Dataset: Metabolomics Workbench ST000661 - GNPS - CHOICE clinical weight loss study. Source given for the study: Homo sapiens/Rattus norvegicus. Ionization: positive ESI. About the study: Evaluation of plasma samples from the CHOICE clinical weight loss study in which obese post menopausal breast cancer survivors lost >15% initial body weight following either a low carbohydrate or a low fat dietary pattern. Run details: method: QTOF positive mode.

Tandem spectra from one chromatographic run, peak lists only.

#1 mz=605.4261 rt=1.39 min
Product m/z         RelativeIntensity %
---------------------------------------
86.0992             25
104.1098            7
184.0753            10
187.0831            2
198.0905            3
217.0168            8
494.2257            2
507.2494            13
546.3445            32
547.3477            45
547.3718            9
575.3062            26
605.4307            100

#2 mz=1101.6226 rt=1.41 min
Product m/z         RelativeIntensity %
---------------------------------------
499.2231            1
523.2197            1
542.3215            1
558.2958            11
582.2949            14
1101.6266           100

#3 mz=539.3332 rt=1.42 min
Product m/z         RelativeIntensity %
---------------------------------------
104.1085            69
162.9507            13
184.0757            15
240.0986            19
313.2710            16
319.1935            39
337.2718            18
455.1853            48
479.1765            15
502.2584            13
502.3336            100
509.7749            29
526.3200            12
537.6006            25

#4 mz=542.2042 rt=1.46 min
Product m/z         RelativeIntensity %
---------------------------------------
104.1085            4
146.9830            3
223.0540            6
271.2068            2
279.1149            3
297.1273            5
335.1780            3
353.1879            3
354.0508            3
430.0807            4
440.0986            2
483.2485            35
486.1445            13
542.2069            100

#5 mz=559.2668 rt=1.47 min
Product m/z         RelativeIntensity %
---------------------------------------
223.0523            6
279.1151            4
297.1253            5
335.1767            5
353.1885            4
430.0820            6
486.1445            18
542.2070            100

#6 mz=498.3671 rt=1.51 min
Product m/z         RelativeIntensity %
---------------------------------------
86.0978             3
125.0000            6
184.0731            100
185.0763            43
186.0777            34
480.3333            7

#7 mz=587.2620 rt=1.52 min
Product m/z         RelativeIntensity %
---------------------------------------
195.0353            13
195.0568            2
393.0497            16
486.1523            2
542.1790            2
542.2148            62
587.2618            100

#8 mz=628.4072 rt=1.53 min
Product m/z         RelativeIntensity %
---------------------------------------
184.0735            19
552.3476            8
570.3525            100
628.3986            11

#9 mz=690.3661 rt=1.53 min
Product m/z         RelativeIntensity %
---------------------------------------
184.0736            34
478.3310            3
496.3390            100
690.3683            19

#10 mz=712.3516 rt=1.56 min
Product m/z         RelativeIntensity %
---------------------------------------
459.2483            20
518.3209            100
712.3428            11

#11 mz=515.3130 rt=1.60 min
Product m/z         RelativeIntensity %
---------------------------------------
104.1092            12
162.9476            4
184.0745            2
240.0990            2
313.2744            5
316.9502            2
419.1888            3
419.2561            2
431.1881            5
475.2099            2
478.2570            4
478.3282            17
485.7754            6
515.3136            100

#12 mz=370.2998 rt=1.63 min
Product m/z         RelativeIntensity %
---------------------------------------
89.0620             5
121.0717            22
165.0915            4
227.1292            100
353.2766            56
370.2987            43

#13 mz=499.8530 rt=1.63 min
Product m/z         RelativeIntensity %
---------------------------------------
86.1011             9
104.1160            10
105.1107            25
125.0001            32
127.0042            16
166.0644            19
184.0730            100
185.0752            77
185.0882            43
186.0788            92
187.0806            20
187.0970            27
481.3307            21
481.3453            93

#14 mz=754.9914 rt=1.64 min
Product m/z         RelativeIntensity %
---------------------------------------
104.1085            7
184.0744            4
398.0597            1
431.1880            1
459.2563            3
478.3279            8
496.3403            23
507.3155            1
507.3385            2
518.3219            19
518.3513            3
598.2568            1
754.9907            100

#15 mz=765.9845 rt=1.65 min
Product m/z         RelativeIntensity %
---------------------------------------
104.1090            4
459.2458            40
518.3191            100
571.3600            5
765.9797            59

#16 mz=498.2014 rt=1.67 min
Product m/z         RelativeIntensity %
---------------------------------------
86.0992             8
104.1088            18
105.1122            9
125.0018            11
127.0069            4
184.0744            100
185.0769            32
186.0790            27
314.2769            4
420.2682            4
478.3271            4
479.3333            19
479.3505            5
480.3348            45

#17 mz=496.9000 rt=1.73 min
Product m/z         RelativeIntensity %
---------------------------------------
86.0987             5
104.1085            21
125.0010            8
166.0639            4
184.0735            100
313.2752            5
478.3297            33
479.3298            4

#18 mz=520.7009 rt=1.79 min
Product m/z         RelativeIntensity %
---------------------------------------
104.1077            17
125.0014            8
166.0602            7
184.0747            100
337.2736            11
460.2522            5
461.2568            7
502.3302            31
502.3817            8
504.3503            8

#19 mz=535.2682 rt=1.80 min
Product m/z         RelativeIntensity %
---------------------------------------
59.0639             23
104.1101            1
240.1015            1
307.1079            2
327.2842            5
477.2188            3
505.7975            1
535.2712            100

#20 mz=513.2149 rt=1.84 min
Product m/z         RelativeIntensity %
---------------------------------------
232.9837            6
250.9843            20
393.1862            10
457.1502            100
513.2153            47

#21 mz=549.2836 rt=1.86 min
Product m/z         RelativeIntensity %
---------------------------------------
59.0639             17
59.0852             1
126.0059            1
162.9531            1
184.0735            7
185.0769            2
228.9977            1
435.1672            3
435.1828            1
491.2432            1
504.3419            1
547.5612            1
549.2863            100

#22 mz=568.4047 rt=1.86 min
Product m/z         RelativeIntensity %
---------------------------------------
104.1086            4
184.0734            32
492.3507            6
510.3547            100
568.4077            7

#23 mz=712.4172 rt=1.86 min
Product m/z         RelativeIntensity %
---------------------------------------
104.1147            8
195.0351            13
457.2109            24
459.2385            8
485.2798            12
508.7504            44
508.7690            13
518.3228            84
518.3570            29
544.3280            52
560.3014            100
653.3550            5
712.4249            67

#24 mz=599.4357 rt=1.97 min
Product m/z         RelativeIntensity %
---------------------------------------
104.1094            8
163.1135            7
184.0716            16
185.0750            6
195.0333            13
219.1723            8
319.1920            100
319.2136            3
337.1990            11
436.2505            9
470.2228            4
599.4314            71

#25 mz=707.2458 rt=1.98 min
Product m/z         RelativeIntensity %
---------------------------------------
217.0173            13
232.9847            4
427.0135            38
457.1523            100
512.3592            10
513.2122            61
513.3624            9
707.2416            90

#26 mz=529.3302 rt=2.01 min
Product m/z         RelativeIntensity %
---------------------------------------
104.1086            10
162.9471            6
240.0990            5
316.9537            2
327.2822            3
433.2012            3
445.2040            7
473.1230            3
489.2342            5
490.7891            2
492.2856            3
492.3399            18
499.7953            5
529.3292            100

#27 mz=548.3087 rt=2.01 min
Product m/z         RelativeIntensity %
---------------------------------------
86.0980             5
104.1090            35
125.0005            6
184.0733            100
258.1151            5
365.3029            4
447.2736            5
489.2390            53
492.2767            4
530.3603            40
546.5670            3
548.3088            45

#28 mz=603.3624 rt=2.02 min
Product m/z         RelativeIntensity %
---------------------------------------
116.9677            10
184.0777            3
195.0359            100
603.3584            31

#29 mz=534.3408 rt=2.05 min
Product m/z         RelativeIntensity %
---------------------------------------
104.1083            4
105.1086            2
146.9815            1
329.2930            1
335.1808            2
433.1537            13
474.2673            10
475.2224            3
475.2699            34
534.3422            100

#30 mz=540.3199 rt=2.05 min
Product m/z         RelativeIntensity %
---------------------------------------
104.1097            23
184.9758            14
195.0324            4
237.0047            8
262.0823            4
281.0493            8
301.0715            17
346.0158            19
372.0546            15
482.3634            40
540.3201            100

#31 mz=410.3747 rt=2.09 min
Product m/z         RelativeIntensity %
---------------------------------------
59.0643             10
113.1333            5
149.0235            39
151.0765            4
166.0945            4
177.0892            4
279.1595            9
280.1988            5
369.2093            100
369.2436            4
374.3182            5
387.2249            9
393.2263            12
410.3720            15

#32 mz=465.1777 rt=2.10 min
Product m/z         RelativeIntensity %
---------------------------------------
149.0466            15
195.0444            24
209.0313            17
213.0520            39
223.0637            19
225.0621            34
259.0138            64
281.0490            35
283.0470            49
299.0846            19
357.0739            30
371.1011            15
373.0953            14
465.1807            100

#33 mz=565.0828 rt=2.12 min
Product m/z         RelativeIntensity %
---------------------------------------
116.9693            3
195.0364            28
268.9520            3
310.9968            7
329.0082            15
353.0426            3
371.0545            100
565.0823            8

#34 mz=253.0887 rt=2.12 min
Product m/z         RelativeIntensity %
---------------------------------------
59.0642             44
88.9387             3
114.9532            4
116.9686            86
134.9794            5
152.9894            3
195.0364            100
253.0895            6

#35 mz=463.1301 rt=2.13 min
Product m/z         RelativeIntensity %
---------------------------------------
149.0464            10
207.0333            35
223.0646            72
225.0455            4
248.9868            5
265.0185            10
266.9980            22
281.0536            100
297.0841            45
299.0623            5
355.0677            33
371.1023            39
445.1146            5
463.1285            10

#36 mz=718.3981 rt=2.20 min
Product m/z         RelativeIntensity %
---------------------------------------
184.0737            33
506.3597            3
524.3715            100
718.4011            20

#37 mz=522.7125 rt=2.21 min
Product m/z         RelativeIntensity %
---------------------------------------
60.0829             5
104.1056            16
124.9990            15
184.0740            100
504.3460            64
520.7162            9

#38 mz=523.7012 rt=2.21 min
Product m/z         RelativeIntensity %
---------------------------------------
125.0008            4
184.0745            100
185.0887            5
341.3061            4
447.2937            3
506.3637            22

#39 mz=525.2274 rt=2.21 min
Product m/z         RelativeIntensity %
---------------------------------------
86.0989             3
125.0009            6
184.0743            100
185.0772            26
507.3645            6

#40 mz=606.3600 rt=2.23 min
Product m/z         RelativeIntensity %
---------------------------------------
104.1086            4
146.9830            5
217.0187            5
218.0228            3
266.0609            7
341.3077            12
412.0572            9
443.2411            4
487.2779            20
490.3160            7
544.6341            5
546.3545            88
548.3819            17
606.3618            100

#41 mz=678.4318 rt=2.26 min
Product m/z         RelativeIntensity %
---------------------------------------
184.0741            24
558.1689            4
617.1680            4
617.1833            4
618.1816            44
678.4336            100

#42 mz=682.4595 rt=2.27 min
Product m/z         RelativeIntensity %
---------------------------------------
104.1108            17
146.9806            10
487.2812            29
503.2403            13
506.2950            23
546.3521            73
554.3354            100
562.3245            25
605.1827            8
622.2733            24
622.3408            59
623.3428            11
664.2591            8
682.4529            93

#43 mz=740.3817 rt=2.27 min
Product m/z         RelativeIntensity %
---------------------------------------
341.3078            3
487.2811            22
546.3519            100
740.3815            17

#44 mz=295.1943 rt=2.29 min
Product m/z         RelativeIntensity %
---------------------------------------
56.9666             1
71.9541             1
96.9994             1
101.1076            1
116.9691            6
134.9776            1
183.0632            1
195.0361            10
236.1065            1
237.0830            10
278.1693            1
295.1952            100

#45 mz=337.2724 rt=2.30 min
Product m/z         RelativeIntensity %
---------------------------------------
81.0737             3
130.9060            3
174.9231            8
201.0452            5
263.2410            14
277.0280            8
279.0922            20
295.1967            30
296.1954            70
314.2013            18
337.2715            100

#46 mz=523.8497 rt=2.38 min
Product m/z         RelativeIntensity %
---------------------------------------
104.1093            19
125.0007            6
184.0743            91
258.1096            8
341.3064            10
447.2895            6
506.3622            100

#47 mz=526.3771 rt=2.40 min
Product m/z         RelativeIntensity %
---------------------------------------
86.0986             1
104.1088            7
105.1120            2
125.0007            2
184.0741            24
185.0772            11
186.0784            8
343.3125            1
508.3672            14
524.7153            2
526.3780            100

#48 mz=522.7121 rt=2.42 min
Product m/z         RelativeIntensity %
---------------------------------------
86.1019             12
104.1092            30
124.9992            7
184.0734            100
184.0937            4
459.2293            28
491.8084            20
504.3300            15
506.3502            9
506.3796            9

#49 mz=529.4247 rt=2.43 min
Product m/z         RelativeIntensity %
---------------------------------------
104.1081            63
184.0726            28
185.0736            40
186.0799            100
187.0769            67
188.0805            55
470.3082            77
511.3810            100
527.6899            20

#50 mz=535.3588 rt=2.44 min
Product m/z         RelativeIntensity %
---------------------------------------
86.0983             2
104.1073            8
195.0587            3
341.3054            5
356.2006            4
431.2380            3
447.2792            2
490.3122            12
505.8246            2
506.3609            31
508.3376            2
524.3733            8
526.3568            6
535.3555            100

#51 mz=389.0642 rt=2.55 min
Product m/z         RelativeIntensity %
---------------------------------------
116.9688            31
134.9792            4
195.0364            100
371.0543            16
389.0674            5

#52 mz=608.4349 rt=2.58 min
Product m/z         RelativeIntensity %
---------------------------------------
104.1084            6
125.0009            5
184.0746            100
532.3664            4
548.3481            4
550.3910            50

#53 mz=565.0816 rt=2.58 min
Product m/z         RelativeIntensity %
---------------------------------------
116.9689            3
195.0361            29
268.9496            3
310.9960            6
329.0084            18
371.0547            100
565.0813            8

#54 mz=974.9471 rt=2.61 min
Product m/z         RelativeIntensity %
---------------------------------------
581.2430            14
637.3052            100
638.3130            6
639.3181            3
640.3110            5
654.3309            17
659.2864            80
966.4656            3
974.9581            82

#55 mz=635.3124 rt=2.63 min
Product m/z         RelativeIntensity %
---------------------------------------
86.0947             9
104.1061            10
184.0749            100
184.0980            25
262.0811            15
500.1473            42
557.1627            11
573.1905            22
579.2177            23

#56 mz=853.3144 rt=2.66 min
Product m/z         RelativeIntensity %
---------------------------------------
217.0183            34
659.2873            60
850.6013            3
853.3148            100

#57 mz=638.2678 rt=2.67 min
Product m/z         RelativeIntensity %
---------------------------------------
337.0247            8
338.0276            4
393.0870            6
394.0920            6
470.1216            4
525.1805            10
526.1849            27
581.2439            18
582.2479            100

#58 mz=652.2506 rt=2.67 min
Product m/z         RelativeIntensity %
---------------------------------------
184.0732            30
337.0227            31
337.0363            7
338.0220            15
393.0918            14
394.0930            29
469.1127            27
470.1232            27
525.1828            21
526.1826            36
526.2096            7
581.2447            23
582.2438            100
638.2999            8

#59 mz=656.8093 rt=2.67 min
Product m/z         RelativeIntensity %
---------------------------------------
337.0226            5
338.0324            3
525.1785            13
526.1844            9
527.1862            7
581.2435            41
582.2465            11
583.2502            29
637.3064            100
638.3109            7
639.3126            85
640.3429            4
654.3308            17
656.8126            28

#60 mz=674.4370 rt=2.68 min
Product m/z         RelativeIntensity %
---------------------------------------
184.0732            22
184.1007            1
323.1830            2
491.3398            1
557.1743            1
601.3763            2
614.1902            9
614.2265            1
615.3309            3
615.3675            1
616.1477            1
616.1821            10
638.1697            2
674.4387            100
